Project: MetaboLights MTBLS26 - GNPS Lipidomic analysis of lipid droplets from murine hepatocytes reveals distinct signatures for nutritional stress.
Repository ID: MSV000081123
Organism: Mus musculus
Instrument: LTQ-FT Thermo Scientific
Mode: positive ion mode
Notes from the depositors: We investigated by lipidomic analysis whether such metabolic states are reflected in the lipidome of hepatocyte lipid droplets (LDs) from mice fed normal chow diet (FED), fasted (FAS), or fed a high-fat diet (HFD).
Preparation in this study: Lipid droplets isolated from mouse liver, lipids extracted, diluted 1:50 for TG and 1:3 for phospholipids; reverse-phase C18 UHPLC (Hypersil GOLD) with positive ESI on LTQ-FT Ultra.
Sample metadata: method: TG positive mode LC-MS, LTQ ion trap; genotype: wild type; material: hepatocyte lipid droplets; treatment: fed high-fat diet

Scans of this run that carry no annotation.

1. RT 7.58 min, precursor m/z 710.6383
strong (>30%): 411.3525 437.2715 439.3424 577.5735
medium (5-30%): 410.8075 465.4293 549.2508 549.8131 641.8862 693.4067

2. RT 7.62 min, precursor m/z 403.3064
strong (>30%): 266.9863 329.0391 334.8425
medium (5-30%): 189.9818 276.9253 277.9549 284.2780 300.6812 343.1013 385.2449

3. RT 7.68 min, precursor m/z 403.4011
strong (>30%): 267.0597 334.7739
medium (5-30%): 189.9442 266.0028 284.2635 328.8079 342.7407 343.2739 345.0008 385.2010

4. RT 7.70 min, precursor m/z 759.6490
strong (>30%): 280.9775 282.1169
medium (5-30%): 264.8921 341.0511 416.1638 429.8623 464.3193 503.0238 530.9590 622.7292

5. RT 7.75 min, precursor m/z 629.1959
strong (>30%): 355.2649 467.3065
medium (5-30%): 356.2586 439.4276 453.6876 492.8229 560.7149 610.8607 611.5697
weak (<5%): 383.4579

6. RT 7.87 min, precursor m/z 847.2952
strong (>30%): 549.4660 573.4926 575.4881 829.6227
medium (5-30%): 547.5108 601.5368 710.6660 745.3593 779.5002 811.3115

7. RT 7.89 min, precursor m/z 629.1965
strong (>30%): 355.3163 467.3996
medium (5-30%): 327.2366 356.1674 439.4295 453.4948 492.8721 560.7963 582.8679 611.1090

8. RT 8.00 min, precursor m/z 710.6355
strong (>30%): 437.4150 577.5375
medium (5-30%): 411.4712 439.3971 465.3940 467.4404 549.5044 642.7962 692.5981 693.5342

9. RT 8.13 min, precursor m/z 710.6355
strong (>30%): 411.4129 437.2999 439.3317 577.4626
medium (5-30%): 465.4009 467.3832 533.2258 549.4254 642.9572 693.6486

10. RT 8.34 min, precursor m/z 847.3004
strong (>30%): 549.3339 573.4775 575.5636 601.6403 829.6217
medium (5-30%): 547.3085 578.0119 732.9507 778.4852
weak (<5%): 574.8588

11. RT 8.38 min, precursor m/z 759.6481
strong (>30%): 280.9737 282.0338 504.0984
medium (5-30%): 266.1946 282.9099 342.0382 429.0645 622.8641 691.7404 740.0884

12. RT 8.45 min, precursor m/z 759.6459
strong (>30%): 281.1451 282.1342 503.1329 504.0982
medium (5-30%): 341.1379 428.9754 429.9826 690.3132 691.1447 712.5485
